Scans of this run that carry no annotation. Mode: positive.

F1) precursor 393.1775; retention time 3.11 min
189.046 106
207.051 218
233.071 239
251.077 187
277.100 353
354.888 100
362.198 98
370.173 999
370.675 274
371.178 104

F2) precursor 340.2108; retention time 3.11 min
89.060 516
111.073 146
133.085 999
177.111 313
209.045 223
227.103 151
239.139 210
284.180 179
321.134 171
338.123 186

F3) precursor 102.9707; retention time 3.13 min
84.960 999
88.024 645
97.028 120
102.969 338

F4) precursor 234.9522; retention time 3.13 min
134.943 135
170.050 82
188.028 94
198.928 160
199.026 98
201.945 135
214.940 97
216.937 340
225.923 89
234.953 999

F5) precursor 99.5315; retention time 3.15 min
80.995 999
86.255 200

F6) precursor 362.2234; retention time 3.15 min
87.046 66
89.060 574
90.063 66
133.086 999
155.099 243
177.114 448
199.123 71
221.134 111
239.147 82
283.176 94

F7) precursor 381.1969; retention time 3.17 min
89.060 44
133.085 98
166.096 39
177.109 34
233.070 77
321.121 36
338.097 39
359.183 125
373.212 52
381.197 999

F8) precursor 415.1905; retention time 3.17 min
207.055 266
233.068 184
251.080 371
277.096 140
350.872 211
378.865 129
390.892 149
392.187 999
392.691 553
393.194 155

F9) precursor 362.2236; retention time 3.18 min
89.060 604
133.088 999
177.112 567
181.049 191
283.854 203
284.942 184
336.881 250
338.912 326
339.890 250
360.199 224

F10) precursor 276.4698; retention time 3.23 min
149.012 750
189.042 601
191.056 518
230.908 510
230.935 589
233.070 725
248.938 808
251.081 999
266.952 605
269.912 589

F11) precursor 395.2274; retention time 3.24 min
89.060 552
133.086 999
160.132 370
177.112 573
232.933 395
261.164 353
299.849 430
332.967 402
339.924 363
393.298 492

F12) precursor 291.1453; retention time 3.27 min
189.043 175
207.056 174
218.095 67
233.071 166
240.108 78
251.079 141
260.916 88
262.128 89
277.095 165
291.145 999

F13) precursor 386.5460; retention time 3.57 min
89.060 733
133.086 999
152.063 161
166.087 199
175.089 162
177.114 387
189.048 162
233.066 240
277.094 318
328.164 183

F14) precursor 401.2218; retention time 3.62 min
89.059 804
102.067 146
124.081 132
133.086 999
146.093 150
164.105 129
177.112 590
219.114 98
221.140 152
283.173 120

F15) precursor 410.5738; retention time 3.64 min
89.060 561
102.068 93
124.081 115
133.086 999
134.088 126
177.113 418
221.138 162
239.147 133
283.175 133
327.202 99

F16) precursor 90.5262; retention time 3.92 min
79.023 345
88.024 999

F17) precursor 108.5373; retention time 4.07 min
97.029 846
97.516 999
98.510 720
98.744 171

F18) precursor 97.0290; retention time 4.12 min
78.997 999

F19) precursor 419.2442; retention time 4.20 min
294.830 157
308.838 157
318.814 167
335.314 152
350.903 254
377.888 157
390.858 168
398.213 181
400.359 150
419.244 999

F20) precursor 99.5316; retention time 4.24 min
76.068 50
88.023 722
88.886 106
97.028 999

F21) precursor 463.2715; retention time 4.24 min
133.085 117
177.110 76
284.145 120
327.203 70
356.807 74
410.847 66
428.853 134
446.864 216
460.760 107
463.270 999

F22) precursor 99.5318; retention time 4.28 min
79.019 129
88.025 999
97.028 246
98.024 105

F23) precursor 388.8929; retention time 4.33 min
301.913 192
310.913 236
314.851 207
332.862 323
334.870 302
350.879 254
352.866 285
370.890 402
387.365 192
388.893 999

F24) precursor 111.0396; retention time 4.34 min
74.974 177
88.023 999
98.895 63

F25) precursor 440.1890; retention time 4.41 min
186.991 91
232.995 108
275.012 48
311.032 55
349.008 64
367.018 130
409.031 63
431.184 187
431.684 137
440.189 999

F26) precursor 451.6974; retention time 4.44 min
232.997 200
349.006 158
367.022 159
431.176 177
440.189 999
440.686 452
441.196 312
448.769 291
448.922 132
449.772 177

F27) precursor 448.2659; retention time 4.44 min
103.074 120
117.093 64
133.084 63
217.889 78
272.921 85
351.158 90
431.184 144
440.191 239
446.260 69
448.262 999

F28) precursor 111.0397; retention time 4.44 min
74.977 909
82.015 655
82.103 679
87.003 999
88.021 352
91.027 672
97.028 614

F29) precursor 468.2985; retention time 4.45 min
103.076 809
117.089 999
146.092 374
147.102 741
147.132 283
161.119 339
177.111 655
191.127 270
319.166 303
468.297 392

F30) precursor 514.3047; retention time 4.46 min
103.076 42
147.102 17
193.948 15
209.132 17
369.788 16
511.297 102
511.798 69
512.323 53
512.766 15
514.303 999

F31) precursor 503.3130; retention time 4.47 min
89.058 115
103.075 999
117.091 128
147.101 309
173.112 115
177.112 202
191.129 116
217.122 105
253.157 111
501.277 136

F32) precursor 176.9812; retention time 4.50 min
86.889 14
110.909 56
125.977 60
158.043 122
158.972 67
164.980 55
172.997 102
176.983 999

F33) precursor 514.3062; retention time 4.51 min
103.076 62
147.102 86
177.113 84
295.881 62
321.920 60
331.352 56
507.285 68
511.282 67
511.814 92
514.303 999

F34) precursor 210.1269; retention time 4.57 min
106.961 999
133.978 671
155.145 642
164.925 806
172.962 599
182.934 671
192.107 906
198.096 757
201.120 728
210.129 928

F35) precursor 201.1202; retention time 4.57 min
95.086 685
156.105 796
158.011 490
168.986 999
182.930 139
184.967 629
189.089 981
192.111 786
198.093 370
199.114 944

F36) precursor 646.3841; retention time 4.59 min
103.074 49
117.091 51
140.099 38
147.103 42
253.178 34
512.305 36
519.441 34
643.868 43
644.397 125
646.381 999

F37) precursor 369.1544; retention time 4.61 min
250.239 95
269.098 348
271.882 95
309.872 104
350.876 106
351.150 161
351.254 108
351.852 99
367.254 175
369.150 999

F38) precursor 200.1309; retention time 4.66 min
127.114 641
130.927 749
141.131 641
159.970 475
161.029 716
162.944 999
165.003 791
171.103 683
173.934 749
191.116 816

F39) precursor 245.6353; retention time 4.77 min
131.019 480
168.173 378
188.974 641
214.117 776
222.010 999
223.124 470
225.122 572
234.129 513
235.125 411
243.132 769

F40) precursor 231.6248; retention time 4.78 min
156.938 999
185.903 858
191.942 507
199.096 753
203.914 626
206.110 679
206.941 634
209.938 917
209.958 515
222.014 895

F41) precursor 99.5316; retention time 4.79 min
79.018 321
80.992 118
88.024 999
95.022 137
97.001 112
97.030 388

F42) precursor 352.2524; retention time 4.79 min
263.988 140
289.152 174
300.912 154
312.015 154
315.130 251
329.897 131
333.143 326
342.074 165
350.195 133
352.250 999

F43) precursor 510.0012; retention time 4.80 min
129.101 169
140.102 148
205.146 166
433.946 173
451.496 170
451.979 156
498.502 505
498.995 170
507.495 999
508.000 165

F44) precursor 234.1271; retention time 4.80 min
157.924 720
163.023 652
170.964 843
191.942 510
198.930 999
198.967 530
202.953 714
209.952 544
216.951 761
224.113 557

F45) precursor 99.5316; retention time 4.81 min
87.003 196
88.024 999
91.028 242

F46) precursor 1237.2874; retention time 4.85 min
280.263 179
298.278 138
316.285 999
317.288 172

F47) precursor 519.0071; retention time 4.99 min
277.093 111
379.859 89
433.946 85
451.510 85
481.812 87
498.499 176
498.987 133
507.496 999
508.000 212
519.007 108

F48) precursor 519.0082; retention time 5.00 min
229.928 165
324.858 157
386.477 210
433.949 195
451.482 180
498.488 851
507.500 999
507.997 310
510.005 233
516.506 433

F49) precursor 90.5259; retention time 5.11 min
79.011 179
85.524 220
88.024 999
88.128 62

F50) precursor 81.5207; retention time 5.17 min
79.016 999

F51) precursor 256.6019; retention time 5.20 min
160.041 333
169.087 160
178.058 294
236.090 445
238.921 136
239.150 172
245.095 999
245.197 158
246.124 188
254.098 242

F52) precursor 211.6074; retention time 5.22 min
140.002 935
142.024 412
157.926 465
158.009 488
176.020 496
176.937 397
183.172 598
184.173 549
186.010 745
204.015 999

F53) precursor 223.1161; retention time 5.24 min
164.929 397
173.934 291
193.937 328
204.017 743
205.139 999
206.110 300
212.113 280
214.147 542
221.022 306
221.127 294

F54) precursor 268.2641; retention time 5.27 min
109.099 849
194.909 768
206.080 518
211.212 999
214.877 468
232.928 425
234.017 743
239.947 662
248.943 662
252.970 356

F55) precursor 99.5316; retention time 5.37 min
79.017 758
88.024 921
89.023 165
93.034 57
97.028 999

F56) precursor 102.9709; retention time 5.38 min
84.961 999
84.982 217
85.980 40
88.024 391
101.024 350
102.971 915

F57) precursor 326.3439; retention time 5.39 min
266.281 35
272.885 50
281.893 31
290.891 27
308.295 102
309.295 32
311.127 57
315.856 38
324.325 38
326.341 999

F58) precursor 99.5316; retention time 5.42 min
79.018 370
87.003 522
88.638 80
90.530 656
99.530 999

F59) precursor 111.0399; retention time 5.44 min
74.972 104
90.527 177
91.027 123
98.514 186
99.530 999
101.309 123

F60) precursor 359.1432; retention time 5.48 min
165.037 238
262.915 248
282.914 276
299.908 511
317.277 258
326.872 391
341.133 930
347.095 281
357.346 250
359.140 999

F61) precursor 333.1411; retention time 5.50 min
251.165 241
285.166 355
287.186 634
288.192 293
308.899 521
309.900 277
313.146 293
315.128 384
316.144 247
333.142 999

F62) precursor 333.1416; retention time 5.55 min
166.927 757
241.158 721
251.173 630
269.186 999
270.900 648
287.198 968
312.927 884
313.305 624
315.150 654
328.847 702

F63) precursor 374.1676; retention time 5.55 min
255.230 89
269.180 288
287.189 176
305.204 85
315.129 135
333.141 232
351.152 999
352.152 155
369.159 135
372.313 201

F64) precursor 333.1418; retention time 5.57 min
83.086 328
239.129 220
258.874 124
269.177 214
284.290 139
287.186 505
288.190 172
308.902 174
315.139 282
333.143 999

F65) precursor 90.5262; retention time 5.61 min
79.017 899
79.513 186
88.024 999
90.525 246

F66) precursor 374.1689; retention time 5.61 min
312.193 82
315.131 125
333.139 356
334.001 84
334.145 79
350.823 85
351.151 999
352.159 202
369.161 250
372.332 90

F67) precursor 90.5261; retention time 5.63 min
79.017 217
88.024 999
90.527 248

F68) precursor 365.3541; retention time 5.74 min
102.111 193
211.953 207
320.296 999
321.129 251
321.290 241
327.684 233
335.885 233
346.141 239
351.163 223
365.354 738

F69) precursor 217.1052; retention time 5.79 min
83.084 194
84.963 217
97.104 209
131.005 205
166.952 187
167.002 177
184.104 230
184.128 300
189.020 170
217.102 999

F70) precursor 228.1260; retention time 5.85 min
117.959 397
121.998 376
140.000 479
158.014 711
186.010 582
194.036 373
204.021 919
211.204 426
222.029 999
228.123 344

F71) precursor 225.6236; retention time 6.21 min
113.037 432
187.149 540
191.115 823
191.947 736
192.942 317
199.126 999
207.145 472
208.131 331
209.192 432
216.152 513

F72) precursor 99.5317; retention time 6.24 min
79.019 324
88.024 868
97.030 999

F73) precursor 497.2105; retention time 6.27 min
174.943 57
210.959 56
239.093 50
254.947 64
272.962 69
275.115 184
293.128 211
323.080 109
403.092 85
497.209 999

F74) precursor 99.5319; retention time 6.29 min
78.000 178
79.018 402
88.023 390
91.026 245
96.011 197
97.030 999

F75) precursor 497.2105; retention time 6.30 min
100.990 159
239.099 187
254.954 204
272.958 175
275.116 271
276.119 142
293.127 497
323.083 223
403.083 155
497.208 999

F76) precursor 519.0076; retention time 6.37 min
85.093 158
215.137 150
302.831 157
368.148 158
420.053 142
451.981 160
498.495 720
499.014 169
507.500 999
508.002 270

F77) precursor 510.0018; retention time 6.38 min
259.098 194
259.935 183
392.843 210
438.810 243
482.300 179
498.490 478
504.683 214
507.495 999
508.002 352
508.338 227

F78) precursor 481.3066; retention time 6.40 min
89.058 204
219.109 225
300.867 210
337.017 202
337.171 544
396.806 251
425.954 254
462.838 358
479.289 624
481.303 999

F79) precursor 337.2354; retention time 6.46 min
243.859 316
272.891 296
288.893 319
290.913 351
291.192 169
295.891 234
298.902 160
309.168 355
318.903 182
337.231 999

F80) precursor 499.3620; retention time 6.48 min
143.051 62
213.227 92
262.120 83
276.792 77
428.212 69
434.989 63
497.324 104
497.451 65
497.822 193
499.362 999

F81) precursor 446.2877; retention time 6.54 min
99.118 225
133.088 188
214.104 225
254.918 199
358.367 204
359.874 230
383.312 193
408.748 186
444.290 195
446.289 999

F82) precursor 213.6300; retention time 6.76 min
110.108 303
125.097 357
131.001 605
149.014 430
167.020 945
172.964 296
177.095 441
193.117 626
202.120 999
211.132 572

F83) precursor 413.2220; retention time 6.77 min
311.190 999
312.191 218
329.196 742
330.205 325
351.244 122
352.251 90
367.214 445
386.231 112
397.182 137
413.223 721

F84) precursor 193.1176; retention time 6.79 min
137.011 295
149.010 680
157.958 259
167.037 456
174.972 999
175.998 210
183.112 456

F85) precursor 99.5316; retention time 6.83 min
79.018 113
88.023 839
97.029 999

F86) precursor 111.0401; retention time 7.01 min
88.023 587
90.525 769
97.030 833
98.510 274
99.531 999
108.538 525

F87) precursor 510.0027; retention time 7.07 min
155.099 304
177.115 302
233.066 425
272.922 321
419.229 277
498.488 648
506.825 304
507.507 857
507.983 999
508.314 709

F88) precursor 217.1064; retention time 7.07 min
142.014 73
167.041 88
217.104 999

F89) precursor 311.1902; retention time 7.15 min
131.003 146
233.113 177
236.000 142
247.885 217
269.944 201
295.217 116
298.697 93
300.901 179
301.913 150
311.189 999

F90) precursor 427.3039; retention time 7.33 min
149.132 56
183.061 49
305.041 45
311.828 42
345.247 46
353.274 38
391.870 46
412.381 62
424.933 128
427.304 999

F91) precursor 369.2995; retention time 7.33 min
280.928 70
321.209 102
333.144 87
338.226 54
342.030 139
344.068 30
348.211 63
351.071 84
367.300 86
369.295 999

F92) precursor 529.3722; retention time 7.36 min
155.146 306
297.276 242
359.185 271
406.264 284
481.271 244
498.495 327
507.498 590
511.130 244
526.306 279
529.379 999

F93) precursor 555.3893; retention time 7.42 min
257.244 52
279.118 39
283.175 35
337.263 35
496.574 41
498.823 55
499.300 35
526.850 51
538.507 51
555.386 999

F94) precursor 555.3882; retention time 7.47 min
147.115 50
177.134 52
233.082 40
337.202 62
429.377 51
433.489 58
456.203 44
470.324 44
475.235 58
555.386 999

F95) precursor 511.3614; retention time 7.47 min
139.051 91
195.140 73
201.039 80
291.896 77
311.294 94
404.493 87
451.496 80
461.477 129
507.502 103
511.358 999

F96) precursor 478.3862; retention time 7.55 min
253.213 50
283.271 57
339.205 61
350.885 53
359.181 100
362.008 65
434.305 71
460.777 55
461.814 50
478.386 999

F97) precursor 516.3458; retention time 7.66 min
158.145 31
159.117 31
313.878 32
383.849 30
415.261 40
427.884 31
433.735 27
481.821 32
514.656 40
516.344 999

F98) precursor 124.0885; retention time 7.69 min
84.056 63
124.087 999

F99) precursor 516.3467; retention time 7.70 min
133.086 41
157.118 63
312.964 39
313.190 39
380.736 48
481.368 43
495.808 46
505.344 60
507.500 57
516.347 999

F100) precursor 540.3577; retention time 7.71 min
89.061 142
89.077 199
251.082 144
327.225 117
341.922 171
375.160 137
454.969 194
481.260 129
538.307 147
540.353 999

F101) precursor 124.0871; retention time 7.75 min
123.089 135
124.013 142
124.088 999

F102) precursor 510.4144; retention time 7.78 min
150.970 56
213.213 52
226.216 62
321.226 74
353.271 76
357.222 52
392.209 55
487.360 65
498.488 86
510.412 999

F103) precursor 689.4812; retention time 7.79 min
115.075 43
117.092 28
133.086 30
176.132 27
341.890 25
549.386 25
579.312 24
659.435 35
685.647 28
689.482 999

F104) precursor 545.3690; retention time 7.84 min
93.079 26
157.123 30
206.136 32
215.157 25
235.160 24
309.299 27
458.367 25
524.337 23
543.387 330
545.367 999

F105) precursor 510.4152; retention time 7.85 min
95.010 43
249.121 73
327.250 43
347.847 69
397.048 43
398.843 39
451.496 77
471.255 56
493.195 54
510.413 999

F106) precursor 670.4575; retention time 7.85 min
89.054 77
297.279 132
311.291 127
312.301 77
339.306 79
401.232 80
523.388 91
646.752 101
667.296 103
670.453 999

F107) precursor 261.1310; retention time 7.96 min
184.094 79
212.104 126
238.905 42
243.236 92
261.133 999

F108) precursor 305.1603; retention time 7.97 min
97.999 192
145.992 34
243.163 101
305.156 999

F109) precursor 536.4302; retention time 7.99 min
272.924 95
346.807 86
440.413 95
460.798 67
491.241 60
500.761 108
519.012 125
533.372 186
534.380 121
536.425 999

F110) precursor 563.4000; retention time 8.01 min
109.101 307
117.091 999
157.123 951
158.122 341
175.167 296
206.139 586
428.832 324
499.814 300
527.341 362
561.396 307

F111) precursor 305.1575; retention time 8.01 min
124.083 85
235.805 17
238.212 83
305.157 999

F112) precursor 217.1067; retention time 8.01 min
177.052 230
192.993 182
201.137 81
217.105 999

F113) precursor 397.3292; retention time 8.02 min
151.047 43
271.095 87
297.182 49
308.908 107
310.807 54
340.840 58
370.840 50
383.388 54
395.326 59
397.325 999

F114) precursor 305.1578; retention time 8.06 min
191.219 18
237.916 67
257.879 54
305.157 999

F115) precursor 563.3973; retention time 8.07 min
99.081 318
101.093 235
135.107 240
157.121 999
175.134 362
215.166 293
234.185 218
429.284 537
498.795 471
561.366 313

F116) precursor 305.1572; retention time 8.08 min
168.044 84
198.890 19
213.234 67
287.008 87
303.270 51
305.157 999

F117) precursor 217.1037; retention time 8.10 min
98.131 214
197.091 999

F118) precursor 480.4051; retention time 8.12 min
176.117 108
231.097 116
248.082 125
349.167 92
354.868 49
395.305 74
443.801 92
459.253 64
460.778 141
480.403 999

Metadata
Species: Homo sapiens
Mass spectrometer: maXis
This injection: method: C18 reverse phase, ESI positive, maXis; clinical group: healthy; extract: ethanol-water 1:1; material: facial skin swab
Title: Shiseido skin samples
Tags: skin, beauty products
Repository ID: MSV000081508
